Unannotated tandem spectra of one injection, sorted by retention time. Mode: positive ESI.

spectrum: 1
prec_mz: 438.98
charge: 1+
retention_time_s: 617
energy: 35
                   mz    relative abundance
               420.89                   100
               394.94                    20
               402.94                    10
               333.04                     8
               377.02                     5
               305.04                     4
               314.99                     3

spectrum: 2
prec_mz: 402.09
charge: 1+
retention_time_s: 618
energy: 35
                   mz    relative abundance
               384.08                   100
               356.14                    96
               329.70                    79
               181.95                    58
               385.09                    57
               343.15                    51
               296.20                    40
               252.07                    33
               309.80                    27
               268.95                    24
               386.28                    22
               357.08                    22
               371.67                    21
               313.91                    18
               161.34                    17
               205.28                    16
               188.00                    14

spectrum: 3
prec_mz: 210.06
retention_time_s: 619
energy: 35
                   mz    relative abundance
               192.90                   100
               174.97                     6

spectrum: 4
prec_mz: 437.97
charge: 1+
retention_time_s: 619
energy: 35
                   mz    relative abundance
               393.97                   100
               419.85                     6

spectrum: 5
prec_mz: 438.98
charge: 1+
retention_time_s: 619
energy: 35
                   mz    relative abundance
               420.92                   100
               394.97                    18
               403.02                    10
               333.01                     7
               376.87                     6
               304.94                     3
               394.16                     2
               315.06                     2

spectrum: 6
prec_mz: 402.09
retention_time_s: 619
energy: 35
                   mz    relative abundance
               393.82                   100
               383.83                    82
               329.56                    53
               371.35                    42
               278.26                    31
               256.32                    30
               321.91                    23
               386.99                    23
               359.06                    17
               314.95                    15
               149.00                    12
               209.85                    11
               231.10                    11
               151.13                    11
               295.98                    11
               337.46                     9
               386.12                     8

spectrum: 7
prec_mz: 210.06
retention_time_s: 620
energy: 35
                   mz    relative abundance
               192.91                   100
               175.05                     6

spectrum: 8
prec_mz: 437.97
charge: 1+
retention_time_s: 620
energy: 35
                   mz    relative abundance
               393.96                   100
               419.84                     7

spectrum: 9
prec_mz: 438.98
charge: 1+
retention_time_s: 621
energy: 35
                   mz    relative abundance
               420.91                   100
               394.94                    21
               403.01                    10
               333.04                     8
               376.86                     5
               305.04                     3
               314.89                     2
               394.00                     2

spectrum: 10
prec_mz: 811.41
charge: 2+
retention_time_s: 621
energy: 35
                   mz    relative abundance
               736.70                   100
               680.24                    48
               737.48                    24
              1165.54                    18
               788.59                    18
               722.68                    12
               680.95                    12
               666.12                    10
              1164.48                    10
               794.10                     9
               727.97                     7
               793.20                     6
              1065.48                     5
              1066.39                     5
              1222.66                     4
              1221.68                     4
               666.98                     3
              1166.54                     3
               787.82                     3
               994.41                     3
               723.43                     3
               308.19                     3
               995.50                     3
               728.98                     3
               801.83                     2

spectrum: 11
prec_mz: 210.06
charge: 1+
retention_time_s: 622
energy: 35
                   mz    relative abundance
               192.87                   100
               175.04                     5

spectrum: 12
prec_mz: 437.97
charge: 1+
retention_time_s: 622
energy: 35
                   mz    relative abundance
               393.92                   100
               420.01                     7
